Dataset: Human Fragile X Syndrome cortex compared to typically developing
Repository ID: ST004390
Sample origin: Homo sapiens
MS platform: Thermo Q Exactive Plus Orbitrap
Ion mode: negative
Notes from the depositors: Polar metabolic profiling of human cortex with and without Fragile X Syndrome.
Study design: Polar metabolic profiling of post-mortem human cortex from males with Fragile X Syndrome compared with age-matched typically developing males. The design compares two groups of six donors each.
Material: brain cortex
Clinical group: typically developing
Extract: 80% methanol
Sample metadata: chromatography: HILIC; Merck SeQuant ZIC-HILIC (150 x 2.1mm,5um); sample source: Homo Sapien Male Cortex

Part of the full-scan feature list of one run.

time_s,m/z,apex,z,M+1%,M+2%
20,89.023,2.6e6,-,-,-
24,106.040,2.2e6,-,-,-
24,107.035,6.6e5,-,-,-
24,83.024,5.3e5,-,-,-
28,89.023,2.6e6,-,-,-
28,94.979,1.4e6,-,-,-
28,130.086,7.1e5,-,-,-
28,76.969,5.2e5,-,-,-
30,166.053,8.6e5,-,-,-
34,107.035,1.0e6,1,5,-
34,83.024,6.9e5,-,-,-
34,132.056,5.6e5,-,-,-
42,107.035,1.5e6,1,4,-
42,83.024,9.6e5,-,-,-
42,109.039,7.8e5,1,6,-
42,145.051,6.6e5,-,-,-
42,91.029,4.4e5,-,-,-
42,131.035,4.3e5,-,-,-
47,89.023,2.3e6,-,-,-
49,130.086,6.3e5,-,-,-
49,76.969,5.1e5,-,-,-
55,94.979,1.3e6,-,-,-
55,107.035,9.7e5,-,-,-
55,130.086,6.3e5,-,-,-
55,132.056,5.9e5,-,-,-
56,166.053,8.8e5,-,-,-
56,109.039,6.1e5,-,-,-
59,76.969,4.8e5,-,-,-
61,89.023,2.4e6,-,-,-
61,94.979,1.3e6,-,-,-
63,107.035,4.4e5,-,-,-
65,130.086,7.2e5,-,-,-
71,107.035,5.9e5,-,-,-
74,89.023,2.5e6,-,-,-
74,94.979,1.3e6,-,-,-
74,166.053,8.9e5,-,-,-
74,102.055,4.9e5,-,-,-
74,88.039,4.1e5,-,-,-
82,107.035,6.8e5,1,4,-
85,885.552,6.1e5,1,47,21
85,834.531,4.7e5,-,-,-
85,835.535,4.4e5,1,44,18
85,102.055,4.0e5,-,-,-
86,473.283,8.7e5,1,30,5
87,788.546,8.8e5,1,48,17
88,106.040,2.6e6,1,6,-
88,888.626,7.3e5,1,52,29
89,690.905,5.2e5,2,75,-
91,734.914,2.1e6,2,84,-
91,339.200,6.0e5,-,-,-
91,325.184,1.2e6,-,-,-
93,771.932,4.3e6,2,81,-
93,785.948,2.8e6,2,87,-
93,748.930,5.3e5,2,81,-
93,283.264,8.0e6,1,20,-
96,112.050,1.6e6,-,-,-
96,836.454,1.3e6,2,85,-
96,850.469,1.2e6,2,93,-
96,952.501,4.6e5,2,98,-
96,938.485,4.4e5,2,88,-
97,311.169,1.7e6,1,19,4
97,265.148,1.3e6,1,14,5
97,103.500,7.8e5,-,-,-
97,83.024,6.9e5,-,-,-
97,101.999,6.2e5,-,-,-
97,101.944,6.1e5,-,-,-
97,509.289,4.4e5,1,28,-
98,103.557,1.1e6,-,-,-
98,924.488,5.6e5,2,77,-
99,255.233,1.2e7,1,18,2
99,599.321,9.8e6,-,-,-
99,297.153,8.2e5,1,19,-
99,601.327,6.5e5,-,-,-
100,931.496,2.1e7,2,98,-
100,917.481,1.7e7,2,96,-
100,103.613,6.2e5,-,-,-
100,916.473,5.9e5,2,94,-
100,568.269,4.5e5,-,-,-
100,930.488,4.3e5,2,119,-
101,945.511,8.3e5,2,92,-
101,524.300,7.0e5,1,27,-
102,600.324,3.0e6,-,-,-
102,619.289,1.4e6,-,-,-
102,597.305,1.0e6,1,30,-
102,252.073,4.4e5,1,11,10
103,199.170,4.0e6,1,14,-
103,522.284,6.2e5,-,-,-
104,112.050,2.2e6,-,-,-
104,571.289,2.6e6,1,29,6
104,620.661,4.6e5,3,88,-
104,620.293,4.5e5,-,-,-
106,185.154,7.0e5,1,11,-
107,211.133,1.2e6,1,12,-
109,171.138,1.1e6,1,12,-
109,209.154,4.7e5,1,16,-
110,253.145,5.7e5,1,14,-
111,157.122,1.4e7,1,10,-
113,556.326,6.4e5,1,30,7
116,143.107,1.9e6,1,9,-
116,731.697,1.7e6,3,117,-
117,722.353,1.1e6,3,104,-
119,163.076,2.4e6,1,12,-
120,242.176,1.4e6,1,13,-
120,83.024,5.5e5,-,-,-
122,187.006,8.3e6,1,8,4
123,129.091,1.1e6,-,-,-
124,717.694,2.8e7,3,113,-
124,708.350,1.8e7,3,112,-
124,727.037,1.8e6,3,108,-
124,78.781,6.8e5,-,-,-
124,717.022,6.2e5,3,115,-
124,285.126,5.6e5,1,18,-
124,79.857,5.4e5,-,-,-
124,707.678,5.0e5,3,134,-
124,171.102,4.8e5,-,-,-
124,713.022,4.2e5,3,89,-
126,202.108,6.3e6,1,9,-
126,115.075,2.3e6,1,6,-
126,611.043,2.1e6,2,50,-
126,610.792,1.7e6,2,99,-
126,604.035,1.3e6,2,42,-
126,603.785,1.1e6,2,92,-
126,621.545,1.1e6,1,9,-
126,218.082,8.4e5,-,-,-
126,621.294,7.9e5,2,101,-
126,614.537,7.8e5,1,10,-
126,165.055,7.8e5,-,-,-
126,112.984,7.6e5,-,-,-
126,614.286,6.2e5,2,89,-
126,229.156,5.5e5,1,10,-
126,814.726,4.4e5,3,146,-
126,173.117,4.1e5,-,-,-
126,236.093,5.6e6,1,14,1
127,184.097,6.5e5,1,9,-
127,182.045,5.0e5,-,-,-
127,182.988,4.7e5,-,-,-
130,166.053,7.5e5,-,-,-
135,102.055,4.8e5,-,-,-
136,220.065,6.2e5,1,10,5
138,227.049,8.8e5,-,-,-
138,130.086,8.0e5,-,-,-
139,166.053,7.9e5,-,-,-
139,88.039,4.9e5,-,-,-
143,172.991,2.7e6,1,7,4
146,93.033,1.4e6,-,-,-
146,107.035,8.9e5,-,-,-
146,188.092,5.1e5,1,10,-
146,132.056,4.9e5,1,8,-
148,89.023,2.6e6,-,-,-
151,190.054,3.9e6,1,9,5
151,94.979,1.0e6,-,-,-
151,83.024,5.2e5,-,-,-
151,145.051,4.1e5,-,-,-
154,166.053,7.3e5,-,-,-
158,106.040,2.0e6,-,-,-
158,107.035,6.6e5,-,-,-
159,89.023,2.5e6,-,-,-
159,76.969,4.2e5,-,-,-
164,106.040,1.5e6,-,-,-
164,166.053,7.8e5,-,-,-
171,106.040,2.2e6,-,-,-
171,102.055,4.9e5,1,6,-
172,121.040,5.7e5,-,-,-
175,89.023,2.3e6,-,-,-
177,94.979,1.1e6,-,-,-
181,107.035,1.0e6,-,-,-
181,132.056,6.3e5,1,6,-
181,109.040,5.5e5,1,9,-
181,145.051,4.6e5,-,-,-
181,88.039,4.0e5,-,-,-
183,121.040,1.2e6,1,7,-
183,121.028,4.8e5,1,8,-
191,89.023,2.5e6,-,-,-
191,166.053,8.3e5,-,-,-
191,130.086,7.2e5,-,-,-
191,245.093,5.8e5,-,-,-
191,102.055,4.8e5,-,-,-
193,117.055,1.0e6,1,6,4
194,106.040,1.8e6,-,-,-
194,107.035,6.6e5,1,5,-
194,132.056,5.1e5,-,-,-
195,76.969,4.4e5,-,-,-
203,230.013,1.4e6,1,8,5
207,102.055,5.2e5,1,5,-
207,114.055,4.3e5,-,-,-
209,107.035,5.0e5,-,-,-
211,89.023,2.5e6,-,-,-
211,94.979,1.1e6,-,-,-
216,76.969,4.0e5,-,-,-
217,102.055,4.7e5,-,-,-
220,94.979,1.0e6,-,-,-
220,76.969,4.1e5,-,-,-
222,107.035,9.2e5,1,5,-
222,132.056,7.0e5,1,6,-
223,106.040,2.4e6,1,6,2
225,83.024,5.7e5,-,-,-
225,102.055,5.1e5,-,-,-
225,109.040,4.7e5,-,-,-
225,114.055,4.3e5,-,-,-
226,89.023,2.4e6,-,-,-
232,191.082,4.3e5,1,14,-
235,114.055,4.1e5,1,8,-
236,192.033,1.0e6,1,8,5
239,76.969,4.2e5,-,-,-
240,111.019,8.4e6,1,5,-
242,252.088,5.3e5,1,14,-
243,106.040,2.2e6,-,-,-
243,212.002,4.9e5,1,8,5
245,88.039,4.7e5,-,-,-
246,166.053,8.4e5,-,-,-
246,134.046,5.3e5,1,6,-
246,102.055,5.2e5,-,-,-
248,89.023,2.7e6,-,-,-
251,94.979,1.1e6,-,-,-
252,103.039,3.1e6,-,-,-
252,249.063,7.7e5,1,11,1
252,88.039,5.9e5,1,3,-
252,83.024,4.6e5,-,-,-
253,217.119,5.5e5,-,-,-
255,166.053,8.6e5,-,-,-
261,76.969,4.1e5,-,-,-
262,132.011,7.5e5,-,-,-
264,94.979,1.1e6,-,-,-
264,88.039,6.6e5,-,-,-
264,160.061,5.7e5,1,8,-
271,89.023,2.8e6,-,-,-
271,166.053,8.6e5,-,-,-
272,106.040,1.5e6,-,-,-
272,88.039,9.0e5,1,3,-
272,102.055,6.5e5,-,-,-
272,132.056,4.5e5,-,-,-
275,437.214,4.8e5,1,20,6
277,218.103,1.3e7,1,10,-
277,166.053,8.9e5,-,-,-
277,130.050,5.9e5,-,-,-
277,76.969,4.1e5,-,-,-
279,102.055,5.0e5,-,-,-
279,170.118,4.0e5,1,12,-
281,89.023,2.7e6,-,-,-
282,112.050,6.2e6,1,5,-
282,188.056,4.5e5,-,-,-
284,107.035,4.0e5,-,-,-
284,462.174,5.1e5,1,21,-
285,157.122,8.6e5,-,-,-
285,130.050,7.1e5,1,6,-
285,146.045,6.3e5,-,-,-
288,82.953,1.3e6,-,-,-
288,127.025,7.1e5,-,-,-
288,76.969,4.5e5,-,-,-
289,164.071,1.7e7,1,10,-
289,190.071,2.1e6,-,-,-
289,147.044,8.9e5,1,11,-
290,408.141,1.4e6,-,-,-
291,89.023,3.8e6,-,-,-
291,111.019,3.8e6,1,5,-
291,166.017,1.2e6,-,-,-
292,103.039,9.1e5,-,-,-
292,102.055,6.1e5,-,-,-
292,279.039,4.8e5,1,10,-
293,243.062,1.5e6,1,11,-
294,181.050,6.2e6,1,10,1
294,82.953,1.7e6,-,-,-
294,135.044,4.2e5,-,-,-
295,84.950,6.1e5,-,-,-
295,425.121,1.3e6,-,-,-
295,327.024,5.8e5,-,-,-
297,166.053,7.2e5,-,-,-
297,90.026,5.3e5,-,-,-
298,103.039,1.0e6,-,-,-
300,178.017,3.2e6,1,6,5
300,94.979,1.1e6,-,-,-
300,107.035,5.5e5,-,-,-
301,341.080,6.6e5,1,14,3
302,91.039,6.9e5,-,-,-
302,157.012,6.1e5,-,-,-
304,89.023,7.0e7,-,-,-
304,112.050,1.8e6,-,-,-
304,92.024,1.4e6,-,-,-
304,103.039,1.3e6,-,-,-
304,379.101,8.1e5,1,14,3
305,102.055,5.9e5,-,-,-
307,136.033,2.5e6,-,-,-
308,89.023,1.8e8,-,-,-
308,103.039,1.3e6,-,-,-
308,135.025,4.2e5,-,-,-
311,89.020,9.6e5,-,-,-
311,250.039,8.0e5,-,-,-
311,203.103,4.6e5,-,-,-
312,135.030,5.5e7,-,-,-
312,293.052,2.7e6,-,-,-
312,112.050,1.6e6,-,-,-
312,89.020,1.2e6,-,-,-
312,157.012,8.7e5,-,-,-
312,136.027,7.4e5,1,7,-
314,188.060,3.2e6,1,8,26
314,329.037,5.3e5,-,-,-
315,189.057,1.3e7,1,7,2
315,136.033,3.1e6,-,-,-
315,89.017,6.5e5,-,-,-
315,160.061,5.6e5,-,-,-
315,135.035,4.4e5,-,-,-
315,199.037,4.0e5,-,-,-
317,91.039,1.5e6,-,-,-
317,71.012,6.8e5,-,-,-
317,89.016,4.2e5,-,-,-
318,131.090,1.7e6,-,-,-
318,89.014,7.2e5,-,-,-
319,89.031,7.9e5,-,-,-
321,130.086,2.5e7,-,-,-
321,270.976,1.7e6,-,-,-
321,94.979,1.2e6,-,-,-
321,288.986,9.5e5,-,-,-
322,89.023,2.8e8,-,-,-
322,226.083,9.8e5,1,14,-
322,192.997,4.6e5,-,-,-
322,269.979,4.3e5,-,-,-
324,115.020,6.0e5,-,-,-
324,76.969,5.3e5,-,-,-
325,187.041,7.0e7,1,6,1
325,186.045,1.7e7,-,-,-
325,106.040,3.2e6,-,-,-
325,221.012,1.4e6,-,-,-
325,107.035,1.2e6,-,-,-
325,109.039,6.2e5,-,-,-
326,90.026,9.6e6,1,2,-
326,91.027,2.0e6,-,-,-
326,129.038,1.2e6,-,-,-
326,87.007,1.1e6,-,-,-
326,89.050,7.6e5,-,-,-
326,172.061,4.6e5,-,-,-
328,187.048,1.2e6,1,17,71
328,103.039,1.2e6,-,-,-
329,89.023,2.7e8,-,-,-
332,89.032,4.8e5,-,-,-
334,148.043,4.6e5,-,-,-
335,106.040,2.1e6,-,-,-
335,91.028,6.5e5,-,-,-
336,129.037,2.3e6,-,-,-
336,93.033,1.3e6,-,-,-
336,176.056,4.3e5,-,-,-
338,89.023,8.1e7,-,-,-
339,217.083,7.9e6,1,9,1
341,116.070,5.9e5,-,-,-
342,131.090,9.9e5,-,-,-
343,267.074,8.4e6,1,11,-
343,90.026,1.5e6,-,-,-
343,112.050,1.5e6,-,-,-
343,94.979,1.3e6,-,-,-
343,176.056,6.3e5,1,6,-
346,102.055,5.2e5,-,-,-
348,128.034,5.5e7,1,6,-
348,89.023,3.9e7,-,-,-
348,107.035,8.6e5,-,-,-
348,132.056,4.8e5,-,-,-
349,157.122,8.1e5,-,-,-
349,116.071,6.1e5,1,5,-
351,948.918,2.7e6,1,26,6
351,148.043,2.6e6,-,-,-
351,112.050,2.2e6,-,-,-
351,103.039,9.8e5,1,5,-
352,882.871,5.5e6,1,23,5
355,89.023,2.7e7,-,-,-
356,203.082,6.5e6,1,12,-
356,76.969,6.2e5,-,-,-
358,819.875,5.9e6,1,21,5
358,157.122,7.9e5,-,-,-
361,102.055,4.8e5,-,-,-
361,881.875,4.0e5,-,-,-
362,90.026,9.2e5,-,-,-
362,144.029,5.6e5,-,-,-
365,192.033,2.3e6,1,7,4
365,199.072,1.2e6,1,8,-
365,90.026,7.7e5,-,-,-
365,126.019,4.6e5,-,-,-
369,89.023,2.2e7,-,-,-
369,146.045,2.5e6,1,6,5
369,106.040,1.5e6,1,7,-
369,166.053,6.6e5,-,-,-
369,107.035,6.4e5,-,-,-
369,132.056,4.0e5,-,-,-
371,102.055,4.7e5,-,-,-
372,945.874,2.1e6,1,25,10
377,189.040,2.2e6,1,9,-
378,89.023,2.1e7,1,3,-
378,124.990,1.0e7,1,2,4
378,94.979,2.6e6,-,-,-
378,112.050,1.8e6,-,-,-
378,126.904,1.2e6,-,-,-
378,102.055,6.4e5,1,6,-
382,89.023,1.9e7,-,-,-
382,163.060,8.7e5,1,7,-
382,166.053,7.2e5,-,-,-
384,106.040,1.5e6,1,6,-
384,107.035,5.6e5,-,-,-
387,243.062,1.3e6,1,10,-
387,102.055,5.6e5,-,-,-
390,114.055,4.5e5,-,-,-
390,117.074,4.5e5,-,-,-
391,76.969,9.1e5,-,-,-
392,89.023,1.8e7,-,-,-
